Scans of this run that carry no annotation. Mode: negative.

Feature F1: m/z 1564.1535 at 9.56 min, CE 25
BEGIN PEAKS
    (281.2483,100)
    (744.5562,55)
    (255.2332,52)
    (745.5591,49)
    (282.2515,30)
    (256.2360,12)
    (97.4805,11)
    (480.3065,5)
    (421.6487,5)
    (745.4415,5)
    (82.7298,4)
    (286.8057,4)
    (95.0072,4)
    (208.8523,4)
    (126.7267,4)
    (846.9861,4)
    (378.4720,3)
    (149.4552,3)
END PEAKS

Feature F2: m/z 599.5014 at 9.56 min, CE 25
BEGIN PEAKS
    (97.4795,100)
    (553.6831,24)
    (496.8704,23)
    (98.8482,22)
    (270.2856,21)
    (86.6797,20)
    (99.6309,20)
END PEAKS

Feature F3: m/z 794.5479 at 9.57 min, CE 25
BEGIN PEAKS
    (281.2487,100)
    (255.2328,53)
    (744.5517,38)
    (303.2325,20)
    (283.2639,8)
    (480.3095,7)
    (253.2176,4)
    (537.8301,3)
END PEAKS

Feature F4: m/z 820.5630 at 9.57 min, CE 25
BEGIN PEAKS
    (281.2485,100)
    (770.5731,21)
    (506.3265,4)
    (329.2480,3)
    (283.2641,3)
END PEAKS

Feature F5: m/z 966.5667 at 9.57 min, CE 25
BEGIN PEAKS
    (112.9844,100)
    (180.9736,5)
END PEAKS

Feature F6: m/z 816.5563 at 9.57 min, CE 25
BEGIN PEAKS
    (301.2171,100)
    (748.5274,37)
    (327.2325,25)
    (309.2801,24)
    (257.2273,18)
    (464.3137,17)
    (281.2471,13)
    (283.2418,12)
    (756.5668,10)
    (816.5546,9)
    (306.2527,9)
    (267.2333,9)
    (303.2344,6)
    (329.2498,6)
    (448.9440,6)
    (108.0437,5)
    (138.9297,5)
    (576.3473,5)
END PEAKS

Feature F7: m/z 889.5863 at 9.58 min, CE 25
BEGIN PEAKS
    (889.5789,100)
    (307.2635,43)
    (102.9555,43)
    (241.0118,34)
    (283.2641,27)
    (419.2559,18)
    (581.3104,16)
    (152.9949,14)
    (129.9748,11)
    (579.8284,10)
    (223.0007,8)
    (384.0220,6)
    (864.2238,6)
    (554.7169,5)
END PEAKS

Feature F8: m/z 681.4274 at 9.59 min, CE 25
BEGIN PEAKS
    (103.9192,100)
    (635.4227,92)
    (681.4272,89)
    (397.1921,45)
    (357.1977,31)
    (589.4129,29)
    (87.9237,27)
    (637.4395,25)
    (636.4209,23)
    (415.2048,23)
    (251.0172,21)
    (146.1590,21)
    (141.9595,19)
    (606.8641,19)
    (131.0165,19)
    (244.9587,18)
    (341.1528,18)
END PEAKS

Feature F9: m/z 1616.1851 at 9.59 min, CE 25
BEGIN PEAKS
    (281.2487,100)
    (770.5710,44)
    (97.4782,11)
    (506.3260,3)
END PEAKS

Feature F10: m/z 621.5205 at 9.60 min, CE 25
BEGIN PEAKS
    (97.4749,100)
    (84.0070,77)
    (97.4817,70)
    (464.1327,34)
    (116.4684,32)
    (84.4557,27)
END PEAKS

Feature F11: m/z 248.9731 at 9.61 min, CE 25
BEGIN PEAKS
    (248.9731,100)
    (248.9196,1)
    (249.0265,1)
    (249.0158,1)
END PEAKS

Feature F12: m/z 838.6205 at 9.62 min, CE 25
BEGIN PEAKS
    (255.2329,100)
    (778.5931,40)
    (301.2169,10)
    (281.2484,6)
    (540.3654,5)
    (257.2277,4)
    (522.3568,3)
END PEAKS

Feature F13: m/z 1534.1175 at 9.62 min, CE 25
BEGIN PEAKS
    (301.2173,100)
    (748.5295,59)
    (464.3146,16)
    (446.3051,13)
    (257.2276,13)
    (97.4794,12)
    (1220.6750,10)
    (321.4519,9)
    (1000.6637,9)
    (348.0756,9)
    (623.9450,8)
    (275.2096,8)
    (221.2859,8)
    (106.6777,8)
    (274.1980,7)
    (75.7225,7)
    (211.2965,7)
    (176.2787,7)
END PEAKS

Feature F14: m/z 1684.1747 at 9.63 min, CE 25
BEGIN PEAKS
    (112.9844,100)
    (281.2480,21)
    (97.4767,14)
    (999.7125,10)
    (960.6306,10)
    (257.3813,9)
    (819.4850,9)
    (201.8208,9)
    (781.1086,9)
    (420.1465,8)
    (409.3459,8)
    (500.0032,8)
END PEAKS

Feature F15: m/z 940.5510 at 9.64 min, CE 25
BEGIN PEAKS
    (112.9844,100)
    (180.9730,5)
END PEAKS

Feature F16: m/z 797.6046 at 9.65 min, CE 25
BEGIN PEAKS
    (288.2926,100)
    (241.2168,37)
    (737.5835,37)
    (466.2956,7)
    (281.2496,6)
    (745.5668,6)
    (255.2336,5)
    (256.2361,5)
    (429.4081,4)
    (772.4596,3)
END PEAKS

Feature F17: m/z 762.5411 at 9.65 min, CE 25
BEGIN PEAKS
    (329.2486,100)
    (253.2166,76)
    (762.5470,39)
    (327.2334,27)
    (702.5419,25)
    (283.2422,21)
    (450.2992,16)
    (230.2356,13)
    (452.3144,8)
    (515.3041,8)
END PEAKS

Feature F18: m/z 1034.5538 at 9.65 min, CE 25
BEGIN PEAKS
    (112.9844,100)
    (180.9716,9)
    (248.9605,5)
    (594.1616,4)
    (712.1246,4)
    (784.8436,4)
    (225.9276,3)
    (176.9196,3)
    (152.1898,3)
END PEAKS

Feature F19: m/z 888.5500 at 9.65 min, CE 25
BEGIN PEAKS
    (102.9556,100)
    (98.0125,7)
    (252.8639,7)
    (428.9443,7)
    (174.0461,6)
    (76.0383,5)
    (179.0181,5)
END PEAKS

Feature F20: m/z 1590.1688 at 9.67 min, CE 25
BEGIN PEAKS
    (281.2486,100)
    (744.5622,29)
    (770.5695,29)
    (97.4775,23)
    (255.2327,18)
    (1443.0095,6)
    (161.5449,5)
    (1026.9360,5)
    (139.2676,5)
    (200.8548,5)
    (198.6403,5)
    (230.5950,5)
    (344.5597,4)
    (134.9731,4)
END PEAKS

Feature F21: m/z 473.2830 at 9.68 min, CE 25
BEGIN PEAKS
    (473.2809,100)
    (171.1077,6)
    (97.9730,6)
    (192.9664,6)
    (109.8668,6)
END PEAKS

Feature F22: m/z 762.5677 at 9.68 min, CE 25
BEGIN PEAKS
    (329.2484,100)
    (253.2173,59)
    (702.5433,37)
    (327.2332,33)
    (579.7614,21)
    (579.8389,15)
    (452.3125,14)
    (283.2411,11)
    (82.0953,10)
    (410.3856,10)
    (726.5743,9)
    (510.3834,9)
    (478.0016,9)
END PEAKS

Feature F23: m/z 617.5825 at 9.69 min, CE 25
BEGIN PEAKS
    (571.5765,100)
    (97.4772,88)
    (306.4761,22)
    (129.7790,21)
END PEAKS

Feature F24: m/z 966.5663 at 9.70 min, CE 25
BEGIN PEAKS
    (112.9844,100)
    (180.9725,5)
END PEAKS

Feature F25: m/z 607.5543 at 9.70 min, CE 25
BEGIN PEAKS
    (97.4747,100)
    (97.4812,96)
    (116.6918,48)
    (542.5064,48)
    (591.1015,43)
END PEAKS

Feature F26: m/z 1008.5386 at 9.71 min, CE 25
BEGIN PEAKS
    (112.9844,100)
    (318.7238,8)
    (180.9729,6)
    (853.1963,6)
    (670.0729,6)
    (335.0733,6)
    (587.1974,6)
    (523.1857,5)
    (242.8689,5)
    (82.9963,5)
    (237.0574,5)
    (380.8652,5)
END PEAKS

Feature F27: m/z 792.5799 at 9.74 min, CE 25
BEGIN PEAKS
    (305.2488,100)
    (269.2488,73)
    (255.2330,55)
    (732.5559,39)
    (724.5267,32)
    (436.2846,10)
    (279.2332,6)
    (418.2739,5)
    (241.2170,5)
    (281.2489,4)
    (331.2648,3)
    (283.2651,3)
    (168.0425,3)
    (255.2597,3)
END PEAKS

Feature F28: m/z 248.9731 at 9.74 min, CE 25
BEGIN PEAKS
    (248.9731,100)
    (112.9840,1)
END PEAKS

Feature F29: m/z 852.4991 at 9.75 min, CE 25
BEGIN PEAKS
    (281.2484,100)
    (716.5229,76)
    (255.2329,57)
    (112.9843,10)
    (784.5061,9)
    (253.2174,8)
    (329.2489,7)
    (452.2794,6)
    (140.8860,4)
    (79.0583,3)
END PEAKS

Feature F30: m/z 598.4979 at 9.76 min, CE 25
BEGIN PEAKS
    (447.2893,100)
    (161.2001,92)
    (584.7338,87)
    (411.2540,84)
    (503.0814,84)
    (309.3247,82)
END PEAKS

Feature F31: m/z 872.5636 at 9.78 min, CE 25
BEGIN PEAKS
    (112.9844,100)
    (281.2481,6)
    (562.2427,3)
END PEAKS

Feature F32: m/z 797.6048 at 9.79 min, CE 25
BEGIN PEAKS
    (288.2928,100)
    (241.2167,35)
    (737.5829,34)
    (281.2475,9)
    (722.8812,6)
    (282.2512,6)
    (466.2885,6)
    (279.2333,5)
    (645.6539,5)
    (533.5120,5)
    (692.8428,5)
    (299.1300,5)
    (98.9068,4)
END PEAKS

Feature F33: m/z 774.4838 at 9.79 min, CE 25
BEGIN PEAKS
    (281.2484,100)
    (716.5219,35)
    (255.2330,28)
    (253.2169,24)
    (329.2480,22)
    (774.4822,20)
    (355.2640,18)
    (579.5641,15)
    (301.2137,11)
    (231.9462,11)
    (497.8803,9)
    (717.8282,9)
    (354.9142,8)
    (188.0659,8)
END PEAKS

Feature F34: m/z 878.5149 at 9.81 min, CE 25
BEGIN PEAKS
    (281.2487,100)
    (742.5401,44)
    (810.5214,6)
    (112.9842,4)
    (281.2804,4)
    (283.2627,4)
    (241.0117,3)
    (478.2945,3)
END PEAKS

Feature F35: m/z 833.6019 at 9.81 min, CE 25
BEGIN PEAKS
    (282.2514,100)
    (281.2478,80)
    (773.5832,64)
    (280.2363,55)
    (283.2574,52)
    (279.2311,51)
    (128.0722,17)
    (284.2627,17)
    (230.1607,16)
END PEAKS

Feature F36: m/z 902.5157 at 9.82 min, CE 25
BEGIN PEAKS
    (303.2330,100)
    (766.5384,58)
    (283.2645,33)
    (480.3119,10)
    (112.9841,10)
    (834.5094,6)
    (584.7864,5)
    (92.9084,5)
    (355.1511,4)
    (177.2072,4)
END PEAKS

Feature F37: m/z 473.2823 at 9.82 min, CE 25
BEGIN PEAKS
    (473.2820,100)
    (155.1309,4)
    (133.8854,3)
    (213.9276,3)
    (175.9238,3)
    (104.0247,3)
END PEAKS

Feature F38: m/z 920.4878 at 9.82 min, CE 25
BEGIN PEAKS
    (716.5231,100)
    (281.2483,93)
    (112.9842,71)
    (579.7451,52)
    (255.2317,47)
    (579.8210,36)
    (435.3397,33)
    (428.1526,29)
    (253.2174,28)
    (87.0884,28)
    (383.3361,26)
    (579.6599,26)
    (169.1566,25)
END PEAKS

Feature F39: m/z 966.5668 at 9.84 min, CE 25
BEGIN PEAKS
    (112.9844,100)
    (896.1704,9)
    (179.9606,8)
    (409.1992,8)
    (459.8023,8)
    (194.9777,7)
    (303.7101,7)
END PEAKS

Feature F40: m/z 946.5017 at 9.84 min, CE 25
BEGIN PEAKS
    (281.2487,100)
    (742.5419,44)
    (112.9843,30)
    (810.5207,8)
    (630.0068,6)
    (95.0828,6)
    (246.0824,6)
    (182.7940,6)
    (239.9505,6)
    (305.6779,5)
END PEAKS

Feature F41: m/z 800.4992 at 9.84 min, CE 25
BEGIN PEAKS
    (281.2487,100)
    (800.5026,19)
    (742.5393,18)
    (478.2994,5)
    (281.2799,5)
    (152.0476,4)
    (196.0370,4)
    (144.0802,3)
    (250.7155,3)
    (137.9559,3)
    (215.8638,3)
    (163.0136,3)
END PEAKS

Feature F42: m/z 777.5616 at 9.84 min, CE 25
BEGIN PEAKS
    (717.5910,100)
    (283.2642,45)
    (168.0427,17)
    (777.5627,14)
    (355.2634,7)
    (267.2322,7)
    (254.2207,5)
    (356.2679,5)
    (717.7178,5)
    (281.2482,5)
    (255.2325,5)
    (708.2532,4)
    (152.9948,4)
    (217.0268,4)
    (246.2001,4)
    (253.2163,4)
    (105.1049,3)
    (193.7983,3)
END PEAKS

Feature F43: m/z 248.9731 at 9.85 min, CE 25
BEGIN PEAKS
    (248.9732,100)
    (249.0267,1)
    (248.9192,1)
    (249.0159,1)
    (248.9315,1)
END PEAKS

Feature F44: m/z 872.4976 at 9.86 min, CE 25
BEGIN PEAKS
    (112.9844,100)
    (872.4983,41)
    (281.2486,29)
    (562.2415,26)
    (411.2050,16)
    (298.0019,6)
    (327.3190,5)
    (279.9889,5)
    (427.6779,5)
    (381.7630,5)
    (175.0444,4)
END PEAKS

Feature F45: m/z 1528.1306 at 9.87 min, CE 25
BEGIN PEAKS
    (281.2485,100)
    (97.4759,30)
    (742.5407,30)
    (97.4828,7)
    (230.3425,6)
    (1104.1238,6)
    (929.0626,6)
    (1214.2969,5)
    (121.2613,5)
    (905.9650,4)
    (892.2327,4)
    (150.7550,4)
    (201.9739,4)
    (86.5159,4)
    (189.6439,4)
    (132.5350,4)
END PEAKS

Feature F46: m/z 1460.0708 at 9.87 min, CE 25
BEGIN PEAKS
    (281.2487,100)
    (742.5383,30)
    (716.5194,23)
    (255.2326,16)
    (253.2174,8)
    (666.9556,8)
    (180.0439,8)
    (1095.4771,7)
    (239.2696,7)
    (500.3026,7)
    (553.4874,7)
    (623.0598,7)
    (345.6677,7)
    (217.1751,6)
    (75.9806,6)
END PEAKS

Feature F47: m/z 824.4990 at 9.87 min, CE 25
BEGIN PEAKS
    (303.2334,100)
    (283.2636,47)
    (766.5343,28)
    (505.6171,23)
    (378.8996,22)
    (439.4669,22)
    (362.9754,22)
    (480.6883,20)
    (149.8853,20)
    (121.9758,19)
END PEAKS

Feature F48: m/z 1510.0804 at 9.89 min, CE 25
BEGIN PEAKS
    (281.2487,100)
    (303.2333,35)
    (282.2529,23)
    (283.2638,13)
    (766.5345,13)
    (742.5377,11)
    (743.5403,8)
    (480.3069,7)
    (97.4753,6)
    (498.8239,4)
    (195.1736,4)
    (233.6950,4)
    (313.0092,3)
    (155.7983,3)
    (968.7337,3)
    (140.0108,3)
    (174.2302,3)
END PEAKS

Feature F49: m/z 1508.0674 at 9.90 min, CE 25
BEGIN PEAKS
    (281.2486,100)
    (742.5429,26)
    (97.4768,11)
    (97.4832,4)
    (281.2800,4)
END PEAKS

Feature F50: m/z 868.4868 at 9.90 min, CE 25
BEGIN PEAKS
    (281.2486,100)
    (742.5393,30)
    (800.4940,27)
    (102.9550,25)
    (579.7397,21)
    (579.6569,19)
    (579.8207,12)
    (576.7449,10)
END PEAKS

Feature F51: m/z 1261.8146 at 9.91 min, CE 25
BEGIN PEAKS
    (290.0883,100)
    (1261.8136,31)
    (87.0073,30)
    (142.0499,5)
    (126.0550,4)
    (113.0231,4)
    (101.0223,4)
    (170.0450,3)
END PEAKS

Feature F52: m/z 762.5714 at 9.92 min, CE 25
BEGIN PEAKS
    (255.2328,100)
    (702.5459,39)
    (329.2483,26)
    (464.3153,7)
    (253.2177,7)
    (303.2338,3)
    (450.2996,3)
END PEAKS

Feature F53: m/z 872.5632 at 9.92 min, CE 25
BEGIN PEAKS
    (112.9844,100)
    (562.2462,20)
    (281.2488,19)
    (411.2081,13)
    (298.0001,6)
    (548.0935,4)
    (462.9072,4)
    (104.0479,3)
    (95.8977,3)
END PEAKS

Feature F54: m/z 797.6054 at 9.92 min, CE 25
BEGIN PEAKS
    (288.2924,100)
    (737.5856,37)
    (241.2177,29)
    (282.2516,8)
    (230.1635,7)
    (745.5505,6)
    (468.5348,6)
    (281.2489,5)
    (244.1328,5)
END PEAKS

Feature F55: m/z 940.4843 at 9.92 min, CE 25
BEGIN PEAKS
    (112.9842,100)
    (872.4928,65)
    (174.9555,16)
    (180.9723,16)
    (281.2484,14)
    (562.2487,12)
    (411.2056,8)
    (343.8037,8)
    (187.0760,8)
    (543.5408,7)
    (243.7701,7)
    (227.9933,7)
    (128.0630,7)
END PEAKS

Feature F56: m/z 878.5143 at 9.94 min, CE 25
BEGIN PEAKS
    (281.2486,100)
    (742.5400,40)
    (112.9841,5)
    (478.2943,4)
    (810.5229,4)
END PEAKS

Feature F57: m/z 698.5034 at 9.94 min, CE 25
BEGIN PEAKS
    (115.9194,100)
    (158.9746,91)
    (100.9321,31)
    (279.2320,23)
    (219.2431,4)
    (490.4377,4)
    (365.2794,4)
    (99.9248,4)
    (438.4178,4)
    (328.8692,4)
    (196.8212,4)
    (194.2359,3)
END PEAKS

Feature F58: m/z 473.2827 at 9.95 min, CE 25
BEGIN PEAKS
    (473.2819,100)
    (378.3938,4)
    (467.1514,4)
    (410.4157,4)
END PEAKS

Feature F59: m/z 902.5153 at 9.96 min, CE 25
BEGIN PEAKS
    (303.2324,100)
    (766.5413,57)
    (283.2632,39)
    (579.7598,29)
    (579.6801,25)
    (861.5088,19)
    (157.8376,16)
    (243.8712,16)
END PEAKS

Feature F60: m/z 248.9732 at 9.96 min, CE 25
BEGIN PEAKS
    (248.9731,100)
    (112.9844,1)
END PEAKS

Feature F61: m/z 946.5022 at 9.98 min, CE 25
BEGIN PEAKS
    (281.2485,100)
    (742.5394,69)
    (112.9843,39)
    (279.2333,13)
    (810.5220,12)
    (756.5844,7)
    (544.8775,6)
    (283.2648,5)
    (299.3115,5)
END PEAKS

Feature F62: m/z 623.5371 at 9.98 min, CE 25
BEGIN PEAKS
    (84.0078,100)
    (538.5185,44)
    (83.0231,30)
    (148.8991,24)
    (446.9628,17)
    (219.2484,17)
END PEAKS

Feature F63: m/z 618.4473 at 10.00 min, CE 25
BEGIN PEAKS
    (78.9175,100)
    (520.5581,8)
    (94.9230,8)
    (195.0682,7)
END PEAKS

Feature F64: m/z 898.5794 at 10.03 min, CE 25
BEGIN PEAKS
    (112.9844,100)
    (107.1284,4)
    (826.6134,4)
    (760.7667,3)
    (809.4106,3)
    (550.6539,3)
END PEAKS

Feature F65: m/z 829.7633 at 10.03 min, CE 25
BEGIN PEAKS
    (689.7062,100)
    (701.7018,60)
    (677.7002,32)
    (280.2361,26)
    (632.6483,25)
    (281.2502,25)
    (671.4552,25)
    (230.8678,23)
    (210.1974,22)
    (91.0032,20)
END PEAKS

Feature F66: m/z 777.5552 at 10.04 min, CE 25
BEGIN PEAKS
    (328.2378,100)
    (777.5598,88)
    (329.2397,76)
    (284.2469,48)
    (327.2321,47)
    (717.5891,41)
    (466.3221,35)
    (332.2670,35)
    (678.7122,34)
    (285.2484,30)
    (467.3208,29)
    (283.2664,27)
    (690.7043,25)
    (579.7466,24)
    (579.6717,22)
    (465.3176,22)
    (98.9800,20)
    (330.2415,18)
END PEAKS

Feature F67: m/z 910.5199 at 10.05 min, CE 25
BEGIN PEAKS
    (327.2330,100)
    (774.5430,93)
    (283.2428,37)
    (464.3146,23)
    (112.9844,11)
    (446.3059,7)
    (86.0622,5)
    (842.5287,5)
    (229.1983,4)
    (225.1452,4)
    (197.9119,4)
    (225.9654,3)
    (99.0879,3)
END PEAKS

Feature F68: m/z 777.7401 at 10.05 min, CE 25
BEGIN PEAKS
    (328.2365,100)
    (717.5855,95)
    (329.2396,74)
    (284.2462,71)
    (327.2336,69)
    (678.7072,59)
    (690.7052,55)
    (466.3235,54)
    (331.2664,42)
    (330.2425,37)
    (332.2685,31)
    (283.2676,29)
    (465.3149,26)
    (265.1035,23)
    (553.6031,23)
    (281.2491,23)
    (285.2498,23)
    (277.0072,22)
END PEAKS

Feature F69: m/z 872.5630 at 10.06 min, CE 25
BEGIN PEAKS
    (112.9843,100)
    (96.9582,16)
    (518.3835,6)
    (412.9051,6)
    (238.2074,5)
    (251.1113,5)
    (78.1026,5)
    (143.0116,5)
END PEAKS

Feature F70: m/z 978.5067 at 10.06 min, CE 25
BEGIN PEAKS
    (327.2325,100)
    (774.5450,98)
    (112.9842,48)
    (283.2420,46)
    (464.3174,27)
    (842.5301,12)
    (603.7284,12)
    (623.1270,11)
    (229.1976,11)
    (382.1129,10)
    (176.1559,9)
END PEAKS

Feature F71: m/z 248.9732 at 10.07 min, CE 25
BEGIN PEAKS
    (248.9731,100)
    (112.9844,1)
END PEAKS

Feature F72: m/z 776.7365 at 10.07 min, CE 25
BEGIN PEAKS
    (328.2367,100)
    (327.2334,86)
    (329.2392,64)
    (284.2465,52)
    (283.2429,50)
    (331.2637,45)
    (465.3182,42)
    (466.3232,30)
    (689.6976,28)
    (677.7045,20)
    (464.3156,19)
    (285.2501,17)
    (229.1962,11)
    (140.0111,11)
    (253.2170,9)
    (255.2322,9)
    (281.2486,9)
    (448.3102,8)
END PEAKS

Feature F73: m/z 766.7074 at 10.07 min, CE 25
BEGIN PEAKS
    (303.2332,100)
    (283.2640,44)
    (255.2327,14)
    (706.5662,14)
    (256.2368,13)
    (480.3106,9)
    (259.2435,6)
    (303.2683,4)
    (140.0102,4)
    (634.9713,4)
    (699.2726,3)
END PEAKS

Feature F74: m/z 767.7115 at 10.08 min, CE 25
BEGIN PEAKS
    (303.2333,100)
    (304.2362,75)
    (283.2641,58)
    (284.2677,39)
    (256.2363,17)
    (559.4457,16)
    (574.4435,15)
    (474.9444,13)
    (105.1134,12)
END PEAKS

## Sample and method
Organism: Homo sapiens
Instrument: Thermo Q Exactive Orbitrap
Material: renal cancer cells
Method: negative ion mode
Genotype: STBD1 knockdown (shSTBD1)
Extract: methanol-chloroform lipid extraction
Strain: RCC4
Medium: DMEM with 10% fetal bovine serum
Title: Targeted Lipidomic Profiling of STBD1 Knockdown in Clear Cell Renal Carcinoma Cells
